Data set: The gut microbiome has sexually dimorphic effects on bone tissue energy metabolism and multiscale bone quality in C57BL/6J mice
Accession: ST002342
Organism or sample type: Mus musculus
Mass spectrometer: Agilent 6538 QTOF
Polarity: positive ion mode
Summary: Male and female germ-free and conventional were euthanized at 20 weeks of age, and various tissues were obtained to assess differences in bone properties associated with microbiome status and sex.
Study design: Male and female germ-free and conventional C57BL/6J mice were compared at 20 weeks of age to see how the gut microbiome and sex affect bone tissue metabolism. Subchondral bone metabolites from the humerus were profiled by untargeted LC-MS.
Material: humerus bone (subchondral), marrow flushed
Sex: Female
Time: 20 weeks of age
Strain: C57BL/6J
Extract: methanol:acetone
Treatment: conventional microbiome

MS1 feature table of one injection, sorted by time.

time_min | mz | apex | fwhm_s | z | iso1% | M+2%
8.48 | 114.914 | 4.9e3 | 82 | - | - | -
8.48 | 174.874 | 4.2e3 | 124 | - | - | -
8.50 | 101.990 | 2.0e3 | 277 | - | - | -
8.50 | 295.188 | 1.8e3 | 80 | - | - | -
8.50 | 158.959 | 1.5e3 | 23 | - | - | -
8.50 | 125.134 | 1.1e3 | 10 | - | - | -
8.52 | 107.947 | 6.2e3 | 187 | - | - | -
8.52 | 139.100 | 3.0e3 | 27 | - | - | -
8.54 | 131.959 | 2.2e3 | 74 | - | - | -
8.54 | 226.152 | 1.9e3 | 61 | - | - | -
8.57 | 113.935 | 4.0e3 | 34 | - | - | -
8.57 | 305.154 | 1.9e3 | 14 | - | - | -
8.57 | 126.997 | 1.4e3 | 31 | - | - | -
8.57 | 186.898 | 1.2e3 | 12 | - | - | -
8.59 | 217.103 | 5.3e3 | 125 | - | - | -
8.59 | 194.932 | 1.8e3 | 20 | - | - | -
8.59 | 149.935 | 1.8e3 | 72 | - | - | -
8.59 | 112.976 | 1.5e3 | 8 | - | - | -
8.61 | 102.088 | 1.8e3 | 23 | - | - | -
8.61 | 124.198 | 1.4e3 | 15 | - | - | -
8.61 | 123.027 | 1.1e3 | 8 | - | - | -
8.63 | 236.851 | 3.3e3 | 117 | - | - | -
8.63 | 542.627 | 2.1e3 | 7 | - | - | -
8.63 | 262.918 | 1.1e3 | 8 | - | - | -
8.66 | 152.901 | 5.9e3 | 192 | - | - | -
8.66 | 104.954 | 1.9e3 | 11 | - | - | -
8.66 | 272.873 | 1.4e3 | 38 | - | - | -
8.68 | 113.939 | 2.9e3 | 12 | - | - | -
8.68 | 140.915 | 2.5e3 | 14 | - | - | -
8.68 | 159.965 | 1.5e3 | 18 | - | - | -
8.68 | 132.063 | 1.4e3 | 11 | - | - | -
8.68 | 324.886 | 1.2e3 | 25 | - | - | -
8.70 | 111.943 | 5.2e3 | 18 | - | - | -
8.70 | 100.928 | 3.5e3 | 144 | - | - | -
8.70 | 111.965 | 1.8e3 | 68 | - | - | -
8.70 | 215.119 | 1.7e3 | 8 | - | - | -
8.70 | 238.997 | 1.7e3 | 10 | - | - | -
8.73 | 120.964 | 5.7e3 | 45 | - | - | -
8.75 | 110.941 | 4.7e3 | 133 | - | - | -
8.75 | 234.902 | 1.8e3 | 31 | - | - | -
8.77 | 104.951 | 1.9e3 | 12 | - | - | -
8.77 | 245.095 | 1.8e3 | 87 | - | - | -
8.77 | 116.951 | 1.8e3 | 15 | - | - | -
8.77 | 158.946 | 1.6e3 | 14 | - | - | -
8.77 | 124.202 | 1.6e3 | 8 | - | - | -
8.77 | 124.276 | 1.4e3 | 11 | - | - | -
8.79 | 132.899 | 1.6e3 | 18 | - | - | -
8.79 | 237.869 | 1.2e3 | 14 | - | - | -
8.79 | 123.054 | 1.0e3 | 10 | - | - | -
8.82 | 139.104 | 3.2e3 | 54 | - | - | -
8.88 | 111.940 | 5.0e3 | 16 | - | - | -
8.88 | 220.932 | 1.6e3 | 31 | - | - | -
8.88 | 109.073 | 1.5e3 | 10 | - | - | -
8.91 | 115.956 | 6.0e3 | 26 | - | - | -
8.91 | 231.905 | 3.9e3 | 116 | - | - | -
8.91 | 166.128 | 2.6e3 | 60 | - | - | -
8.91 | 128.948 | 2.1e3 | 18 | - | - | -
8.91 | 353.263 | 1.3e3 | 15 | - | - | -
8.95 | 160.982 | 3.6e3 | 110 | - | - | -
8.95 | 241.877 | 1.6e3 | 35 | - | - | -
8.95 | 124.253 | 1.3e3 | 20 | - | - | -
8.95 | 124.202 | 1.3e3 | 52 | - | - | -
8.97 | 175.915 | 5.6e3 | 143 | - | - | -
8.97 | 102.937 | 3.3e3 | 18 | - | - | -
9.02 | 142.970 | 3.3e3 | 8 | - | - | -
9.02 | 128.956 | 2.6e3 | 15 | - | - | -
9.04 | 124.163 | 2.0e3 | 25 | - | - | -
9.04 | 161.977 | 1.6e3 | 53 | - | - | -
9.04 | 215.119 | 1.5e3 | 18 | - | - | -
9.04 | 289.155 | 1.4e3 | 18 | - | - | -
9.04 | 124.210 | 1.2e3 | 8 | - | - | -
9.04 | 124.299 | 1.1e3 | 11 | - | - | -
9.04 | 123.027 | 1.0e3 | 19 | - | - | -
9.07 | 201.883 | 2.4e3 | 155 | - | - | -
9.07 | 220.860 | 1.6e3 | 12 | - | - | -
9.07 | 102.088 | 1.2e3 | 8 | - | - | -
9.09 | 305.154 | 2.3e3 | 65 | - | - | -
9.09 | 232.886 | 1.4e3 | 25 | - | - | -
9.11 | 111.943 | 4.7e3 | 12 | - | - | -
9.11 | 104.954 | 1.9e3 | 72 | - | - | -
9.11 | 200.852 | 1.8e3 | 27 | - | - | -
9.13 | 102.053 | 1.6e3 | 42 | - | - | -
9.16 | 130.155 | 2.4e3 | 57 | - | - | -
9.16 | 234.902 | 2.2e3 | 38 | - | - | -
9.20 | 141.957 | 4.4e3 | 18 | - | - | -
9.20 | 111.940 | 4.1e3 | 10 | - | - | -
9.20 | 102.923 | 2.1e3 | 8 | - | - | -
9.20 | 160.947 | 1.7e3 | 10 | - | - | -
9.20 | 177.955 | 1.6e3 | 19 | - | - | -
9.20 | 197.891 | 1.3e3 | 22 | - | - | -
9.22 | 226.948 | 2.0e3 | 49 | - | - | -
9.22 | 285.276 | 1.5e3 | 15 | - | - | -
9.22 | 120.078 | 1.5e3 | 11 | - | - | -
9.22 | 215.083 | 1.4e3 | 14 | - | - | -
9.22 | 318.871 | 1.3e3 | 12 | - | - | -
9.22 | 158.959 | 1.1e3 | 10 | - | - | -
9.25 | 258.107 | 3.7e3 | 11 | - | - | -
9.25 | 116.947 | 1.9e3 | 8 | - | - | -
9.25 | 121.964 | 1.6e3 | 56 | - | - | -
9.25 | 123.054 | 1.4e3 | 19 | - | - | -
9.27 | 113.939 | 3.0e3 | 26 | - | - | -
9.27 | 1221.974 | 1.1e3 | 15 | - | - | -
9.29 | 113.935 | 2.9e3 | 18 | - | - | -
9.32 | 280.084 | 3.2e3 | 10 | - | - | -
9.32 | 215.119 | 1.9e3 | 23 | - | - | -
9.32 | 259.108 | 1.3e3 | 14 | - | - | -
9.34 | 120.968 | 6.1e3 | 26 | - | - | -
9.34 | 152.927 | 1.1e3 | 11 | - | - | -
9.36 | 193.928 | 4.5e3 | 38 | - | - | -
9.36 | 110.956 | 1.3e3 | 14 | - | - | -
9.38 | 130.998 | 1.6e3 | 18 | - | - | -
9.38 | 241.882 | 1.4e3 | 16 | - | - | -
9.41 | 161.977 | 1.4e3 | 16 | - | - | -
9.41 | 353.263 | 1.1e3 | 12 | - | - | -
9.43 | 111.943 | 5.1e3 | 15 | - | - | -
9.43 | 102.937 | 1.7e3 | 22 | - | - | -
9.43 | 124.210 | 1.3e3 | 27 | - | - | -
9.45 | 111.940 | 5.7e3 | 15 | - | - | -
9.45 | 246.857 | 1.8e3 | 18 | - | - | -
9.45 | 220.860 | 1.8e3 | 16 | - | - | -
9.47 | 116.970 | 1.7e3 | 44 | - | - | -
9.47 | 110.974 | 1.4e3 | 25 | - | - | -
9.50 | 115.956 | 3.8e3 | 23 | - | - | -
9.50 | 190.846 | 1.4e3 | 18 | - | - | -
9.50 | 126.997 | 1.3e3 | 15 | - | - | -
9.52 | 159.965 | 1.2e3 | 26 | - | - | -
9.54 | 126.089 | 1.5e3 | 20 | - | - | -
9.57 | 139.100 | 2.1e3 | 16 | - | - | -
9.57 | 124.160 | 2.0e3 | 42 | - | - | -
9.57 | 116.951 | 1.7e3 | 25 | - | - | -
9.57 | 124.222 | 1.2e3 | 14 | - | - | -
9.59 | 161.101 | 1.7e3 | 19 | - | - | -
9.59 | 121.086 | 1.6e3 | 19 | - | - | -
9.59 | 136.976 | 9.0e2 | 7 | - | - | -
9.61 | 250.873 | 1.3e3 | 18 | - | - | -
9.63 | 177.955 | 1.8e3 | 30 | - | - | -
9.63 | 285.271 | 1.5e3 | 20 | - | - | -
9.66 | 126.961 | 4.9e3 | 11 | - | - | -
9.66 | 197.910 | 1.4e3 | 7 | - | - | -
9.66 | 121.964 | 1.3e3 | 7 | - | - | -
9.68 | 220.860 | 1.9e3 | 10 | - | - | -
9.68 | 148.906 | 1.7e3 | 7 | - | - | -
9.68 | 195.929 | 1.7e3 | 10 | - | - | -
9.68 | 175.118 | 1.5e3 | 27 | - | - | -
9.68 | 124.175 | 1.5e3 | 27 | - | - | -
9.70 | 198.125 | 1.4e3 | 20 | - | - | -
9.70 | 124.183 | 1.2e3 | 12 | - | - | -
9.72 | 213.886 | 1.5e3 | 22 | - | - | -
9.72 | 158.946 | 1.3e3 | 18 | - | - | -
9.75 | 141.957 | 5.2e3 | 23 | - | - | -
9.75 | 142.974 | 4.7e3 | 114 | - | - | -
9.75 | 282.856 | 1.3e3 | 12 | - | - | -
9.77 | 111.943 | 3.9e3 | 10 | - | - | -
9.77 | 262.918 | 1.7e3 | 69 | - | - | -
9.77 | 353.263 | 1.5e3 | 18 | - | - | -
9.77 | 215.119 | 1.4e3 | 23 | - | - | -
9.77 | 124.229 | 1.1e3 | 15 | - | - | -
9.79 | 194.932 | 1.4e3 | 18 | - | - | -
9.81 | 120.968 | 5.3e3 | 33 | - | - | -
9.81 | 158.959 | 1.5e3 | 22 | - | - | -
9.84 | 234.902 | 1.9e3 | 41 | - | - | -
9.84 | 226.948 | 1.8e3 | 10 | - | - | -
9.84 | 213.881 | 1.7e3 | 12 | - | - | -
9.86 | 110.956 | 1.5e3 | 10 | - | - | -
9.86 | 160.947 | 1.4e3 | 18 | - | - | -
9.86 | 272.873 | 1.3e3 | 14 | - | - | -
9.88 | 126.961 | 4.9e3 | 10 | - | - | -
9.88 | 126.997 | 1.6e3 | 18 | - | - | -
9.88 | 226.896 | 1.1e3 | 11 | - | - | -
9.91 | 115.956 | 4.1e3 | 44 | - | - | -
9.91 | 102.940 | 2.3e3 | 22 | - | - | -
9.91 | 220.860 | 2.3e3 | 7 | - | - | -
9.91 | 121.086 | 1.8e3 | 12 | - | - | -
9.91 | 256.902 | 1.7e3 | 38 | - | - | -
9.93 | 113.939 | 2.4e3 | 14 | - | - | -
9.93 | 245.133 | 1.9e3 | 49 | - | - | -
9.93 | 140.919 | 1.8e3 | 42 | - | - | -
9.93 | 195.924 | 1.7e3 | 15 | - | - | -
9.93 | 132.899 | 1.4e3 | 56 | - | - | -
9.95 | 149.935 | 1.1e3 | 11 | - | - | -
10.00 | 141.953 | 4.2e3 | 91 | - | - | -
10.00 | 289.119 | 1.3e3 | 29 | - | - | -
10.00 | 148.093 | 1.1e3 | 10 | - | - | -
10.02 | 115.960 | 3.9e3 | 25 | - | - | -
10.02 | 158.946 | 1.6e3 | 18 | - | - | -
10.04 | 139.100 | 2.5e3 | 8 | - | - | -
10.04 | 111.965 | 1.8e3 | 38 | - | - | -
10.04 | 285.271 | 1.7e3 | 8 | - | - | -
10.04 | 102.923 | 1.3e3 | 12 | - | - | -
10.06 | 139.104 | 2.3e3 | 48 | - | - | -
10.09 | 130.155 | 2.7e3 | 20 | - | - | -
10.09 | 102.127 | 2.4e3 | 59 | - | - | -
10.09 | 102.937 | 2.3e3 | 8 | - | - | -
10.09 | 161.977 | 1.5e3 | 30 | - | - | -
10.09 | 175.118 | 1.3e3 | 37 | - | - | -
10.11 | 113.939 | 2.2e3 | 12 | - | - | -
10.13 | 141.933 | 1.4e3 | 10 | - | - | -
10.13 | 124.202 | 9.8e2 | 11 | - | - | -
10.16 | 213.886 | 2.2e3 | 29 | - | - | -
10.16 | 246.857 | 1.6e3 | 34 | - | - | -
10.16 | 177.955 | 1.5e3 | 29 | - | - | -
10.16 | 124.175 | 1.4e3 | 71 | - | - | -
10.16 | 104.954 | 1.3e3 | 23 | - | - | -
10.16 | 116.106 | 1.1e3 | 12 | - | - | -
10.18 | 193.923 | 3.6e3 | 15 | - | - | -
10.18 | 166.128 | 2.3e3 | 31 | - | - | -
10.18 | 305.154 | 1.6e3 | 16 | - | - | -
10.18 | 122.141 | 9.6e2 | 16 | - | - | -
10.20 | 158.959 | 1.5e3 | 57 | - | - | -
10.20 | 124.256 | 1.1e3 | 10 | - | - | -
10.22 | 123.054 | 1.4e3 | 18 | - | - | -
10.27 | 120.078 | 2.1e3 | 44 | - | - | -
10.27 | 100.932 | 1.9e3 | 12 | - | - | -
10.27 | 221.874 | 1.7e3 | 11 | - | - | -
10.27 | 132.063 | 1.0e3 | 11 | - | - | -
10.29 | 289.155 | 1.4e3 | 18 | - | - | -
10.29 | 124.160 | 1.4e3 | 18 | - | - | -
10.31 | 116.951 | 1.7e3 | 10 | - | - | -
10.31 | 124.249 | 1.1e3 | 12 | - | - | -
10.31 | 124.214 | 1.1e3 | 7 | - | - | -
10.34 | 100.928 | 2.3e3 | 40 | - | - | -
10.34 | 194.932 | 1.3e3 | 16 | - | - | -
10.36 | 113.935 | 1.9e3 | 18 | - | - | -
10.36 | 190.846 | 1.5e3 | 18 | - | - | -
10.36 | 133.964 | 1.2e3 | 19 | - | - | -
10.38 | 110.974 | 1.4e3 | 16 | - | - | -
10.38 | 124.225 | 9.7e2 | 10 | - | - | -
10.41 | 131.959 | 1.3e3 | 30 | - | - | -
10.43 | 193.928 | 3.4e3 | 42 | - | - | -
10.43 | 213.881 | 1.5e3 | 8 | - | - | -
10.43 | 124.194 | 9.9e2 | 8 | - | - | -
10.45 | 108.077 | 4.1e3 | 101 | - | - | -
10.45 | 111.943 | 3.9e3 | 18 | - | - | -
10.45 | 126.089 | 1.7e3 | 20 | - | - | -
10.45 | 221.874 | 1.6e3 | 19 | - | - | -
10.47 | 241.877 | 2.3e3 | 75 | - | - | -
10.47 | 166.133 | 1.8e3 | 11 | - | - | -
10.47 | 288.918 | 1.5e3 | 71 | - | - | -
10.47 | 116.970 | 1.1e3 | 20 | - | - | -
10.47 | 237.869 | 1.1e3 | 20 | - | - | -
10.50 | 115.960 | 3.6e3 | 15 | - | - | -
10.50 | 118.964 | 1.6e3 | 78 | - | - | -
10.50 | 295.188 | 1.4e3 | 35 | - | - | -
10.52 | 126.997 | 2.1e3 | 50 | - | - | -
10.52 | 128.960 | 2.0e3 | 44 | - | - | -
10.52 | 123.054 | 1.3e3 | 25 | - | - | -
10.52 | 116.947 | 1.1e3 | 16 | - | - | -
10.54 | 121.086 | 1.9e3 | 48 | - | - | -
10.54 | 124.160 | 1.3e3 | 38 | - | - | -
10.56 | 108.957 | 4.6e3 | 59 | - | - | -
10.56 | 204.884 | 2.4e3 | 61 | - | - | -
10.56 | 125.960 | 1.4e3 | 12 | - | - | -
10.59 | 220.932 | 1.4e3 | 23 | - | - | -
10.61 | 285.276 | 1.7e3 | 26 | - | - | -
10.61 | 198.125 | 1.2e3 | 16 | - | - | -
10.63 | 102.940 | 2.6e3 | 78 | - | - | -
10.63 | 241.882 | 1.6e3 | 10 | - | - | -
10.63 | 116.106 | 1.6e3 | 20 | - | - | -
10.63 | 215.885 | 8.5e2 | 10 | - | - | -
10.65 | 213.886 | 1.9e3 | 60 | - | - | -
10.65 | 193.904 | 1.5e3 | 27 | - | - | -
10.65 | 114.088 | 1.3e3 | 16 | - | - | -
10.68 | 116.928 | 8.9e2 | 10 | - | - | -
10.70 | 200.852 | 2.0e3 | 116 | - | - | -
10.70 | 1559.909 | 1.9e3 | 312 | - | - | -
10.70 | 201.883 | 1.3e3 | 26 | - | - | -
10.70 | 243.936 | 1.2e3 | 14 | - | - | -
10.70 | 240.839 | 8.6e2 | 16 | - | - | -
10.72 | 305.148 | 1.9e3 | 14 | - | - | -
10.72 | 256.902 | 1.6e3 | 30 | - | - | -
10.72 | 246.857 | 1.2e3 | 15 | - | - | -
10.72 | 146.077 | 1.2e3 | 14 | - | - | -
10.75 | 126.961 | 3.9e3 | 27 | - | - | -
10.75 | 139.100 | 2.2e3 | 25 | - | - | -
10.75 | 194.932 | 1.7e3 | 27 | - | - | -
10.77 | 272.873 | 1.2e3 | 16 | - | - | -
10.79 | 132.899 | 1.3e3 | 27 | - | - | -
10.79 | 213.881 | 1.2e3 | 11 | - | - | -
10.81 | 175.118 | 1.6e3 | 23 | - | - | -
10.81 | 245.133 | 1.6e3 | 26 | - | - | -
10.81 | 177.955 | 1.5e3 | 53 | - | - | -
10.81 | 289.119 | 1.5e3 | 10 | - | - | -
10.84 | 111.940 | 3.6e3 | 91 | - | - | -
10.84 | 305.154 | 1.8e3 | 49 | - | - | -
10.86 | 1221.976 | 1.4e3 | 20 | - | - | -
10.88 | 166.128 | 1.8e3 | 33 | - | - | -
10.90 | 215.119 | 1.8e3 | 59 | - | - | -
10.93 | 134.891 | 3.7e3 | 19 | - | - | -
10.95 | 115.960 | 2.4e3 | 11 | - | - | -
10.95 | 125.960 | 1.3e3 | 7 | - | - | -
10.97 | 143.991 | 2.4e3 | 11 | - | - | -
10.97 | 234.902 | 1.6e3 | 59 | - | - | -
10.97 | 204.889 | 1.6e3 | 15 | - | - | -
11.00 | 110.945 | 2.1e3 | 16 | - | - | -
11.00 | 120.078 | 1.8e3 | 34 | - | - | -
11.00 | 301.134 | 1.7e3 | 80 | - | - | -
11.00 | 267.113 | 9.4e2 | 11 | - | - | -
11.02 | 131.959 | 1.1e3 | 20 | - | - | -
11.04 | 104.104 | 1.5e3 | 60 | - | - | -
11.04 | 178.884 | 1.4e3 | 10 | - | - | -
11.06 | 220.932 | 1.4e3 | 19 | - | - | -
11.06 | 124.229 | 8.5e2 | 8 | - | - | -
11.09 | 158.959 | 1.7e3 | 18 | - | - | -
11.09 | 295.188 | 1.1e3 | 34 | - | - | -
11.11 | 197.915 | 1.3e3 | 7 | - | - | -
11.11 | 226.896 | 1.1e3 | 15 | - | - | -
11.13 | 116.928 | 2.0e3 | 15 | - | - | -
11.13 | 243.888 | 1.3e3 | 30 | - | - | -
11.15 | 132.099 | 1.1e3 | 23 | - | - | -
11.20 | 115.956 | 3.7e3 | 29 | - | - | -
11.20 | 126.089 | 1.5e3 | 16 | - | - | -
11.20 | 132.063 | 1.2e3 | 18 | - | - | -
11.22 | 217.103 | 4.3e3 | 97 | - | - | -
11.22 | 137.106 | 4.1e3 | 108 | - | - | -
11.22 | 128.960 | 1.7e3 | 35 | - | - | -
11.22 | 140.919 | 1.6e3 | 34 | - | - | -
11.22 | 124.163 | 1.2e3 | 16 | - | - | -
11.22 | 124.183 | 8.9e2 | 14 | - | - | -
11.25 | 166.128 | 1.9e3 | 16 | - | - | -
11.25 | 289.119 | 1.2e3 | 14 | - | - | -
11.27 | 120.968 | 3.2e3 | 23 | - | - | -
11.27 | 114.088 | 1.1e3 | 11 | - | - | -
11.29 | 102.127 | 1.5e3 | 60 | - | - | -
11.29 | 112.987 | 1.1e3 | 12 | - | - | -
11.29 | 201.883 | 1.1e3 | 11 | - | - | -
11.29 | 220.860 | 9.3e2 | 11 | - | - | -
11.31 | 133.924 | 3.1e3 | 56 | - | - | -
11.31 | 289.155 | 1.4e3 | 27 | - | - | -
11.31 | 226.896 | 1.1e3 | 8 | - | - | -
11.31 | 131.959 | 8.9e2 | 12 | - | - | -
11.34 | 134.891 | 3.7e3 | 108 | - | - | -
11.34 | 256.902 | 1.5e3 | 37 | - | - | -
11.36 | 193.923 | 2.7e3 | 15 | - | - | -
11.36 | 215.119 | 1.9e3 | 59 | - | - | -
11.38 | 113.935 | 2.2e3 | 20 | - | - | -
11.38 | 237.869 | 1.3e3 | 15 | - | - | -
11.38 | 124.202 | 8.2e2 | 8 | - | - | -
11.40 | 282.897 | 8.5e2 | 14 | - | - | -
11.43 | 285.271 | 2.0e3 | 25 | - | - | -
11.43 | 113.939 | 1.9e3 | 11 | - | - | -
11.45 | 193.928 | 2.6e3 | 23 | - | - | -
11.45 | 126.961 | 2.3e3 | 12 | - | - | -
11.45 | 139.100 | 1.9e3 | 16 | - | - | -
11.45 | 197.910 | 1.6e3 | 20 | - | - | -
11.45 | 158.972 | 1.1e3 | 11 | - | - | -
11.47 | 243.936 | 1.5e3 | 45 | - | - | -
11.47 | 226.152 | 1.1e3 | 26 | - | - | -
11.52 | 115.960 | 2.7e3 | 11 | - | - | -
11.52 | 193.972 | 1.5e3 | 34 | - | - | -
11.52 | 254.866 | 9.8e2 | 14 | - | - | -
11.54 | 123.135 | 1.9e3 | 267 | - | - | -
11.54 | 204.889 | 1.6e3 | 14 | - | - | -
11.54 | 124.175 | 8.2e2 | 10 | - | - | -
11.56 | 123.054 | 1.5e3 | 42 | - | - | -
11.56 | 318.871 | 8.0e2 | 14 | - | - | -
11.59 | 141.957 | 2.9e3 | 16 | - | - | -
11.61 | 102.940 | 1.8e3 | 8 | - | - | -
11.61 | 161.101 | 1.6e3 | 15 | - | - | -
11.61 | 288.918 | 1.4e3 | 120 | - | - | -
11.61 | 197.915 | 1.4e3 | 15 | - | - | -
11.61 | 297.164 | 1.2e3 | 23 | - | - | -
11.63 | 289.155 | 1.4e3 | 19 | - | - | -
11.65 | 141.953 | 2.9e3 | 19 | - | - | -
11.65 | 100.939 | 1.2e3 | 12 | - | - | -
11.65 | 237.869 | 8.6e2 | 10 | - | - | -
11.68 | 184.883 | 4.9e3 | 161 | - | - | -
11.68 | 166.133 | 2.3e3 | 27 | - | - | -
11.70 | 213.886 | 1.5e3 | 49 | - | - | -
11.70 | 102.088 | 1.4e3 | 14 | - | - | -
11.70 | 124.214 | 7.5e2 | 11 | - | - | -
11.72 | 177.955 | 1.3e3 | 19 | - | - | -
11.72 | 175.118 | 1.2e3 | 22 | - | - | -
11.72 | 110.956 | 1.1e3 | 8 | - | - | -
11.77 | 204.884 | 1.7e3 | 22 | - | - | -
11.77 | 157.886 | 1.2e3 | 16 | - | - | -
11.77 | 128.948 | 1.1e3 | 23 | - | - | -
11.79 | 289.119 | 9.3e2 | 12 | - | - | -
11.81 | 115.956 | 2.6e3 | 25 | - | - | -
11.81 | 148.110 | 2.0e3 | 109 | - | - | -
11.84 | 100.928 | 1.7e3 | 16 | - | - | -
11.84 | 197.915 | 1.7e3 | 5 | - | - | -
11.84 | 158.959 | 1.7e3 | 30 | - | - | -
11.84 | 262.918 | 1.4e3 | 113 | - | - | -
11.86 | 126.961 | 2.8e3 | 41 | - | - | -
11.86 | 301.134 | 1.5e3 | 38 | - | - | -
11.86 | 128.960 | 1.5e3 | 15 | - | - | -
11.86 | 118.964 | 1.1e3 | 50 | - | - | -
11.88 | 111.943 | 2.0e3 | 10 | - | - | -
11.90 | 193.928 | 2.4e3 | 15 | - | - | -
11.90 | 243.888 | 1.6e3 | 33 | - | - | -
11.93 | 305.239 | 1.2e3 | 23 | - | - | -
11.93 | 132.099 | 1.1e3 | 16 | - | - | -
11.95 | 205.905 | 1.8e3 | 69 | - | - | -
11.95 | 126.089 | 1.5e3 | 15 | - | - | -
11.95 | 226.152 | 1.5e3 | 16 | - | - | -
11.95 | 146.077 | 1.3e3 | 30 | - | - | -
11.97 | 120.964 | 3.3e3 | 44 | - | - | -
11.97 | 1259.932 | 2.1e3 | 360 | - | - | -
11.97 | 102.940 | 2.0e3 | 26 | - | - | -
11.97 | 123.054 | 1.6e3 | 20 | - | - | -
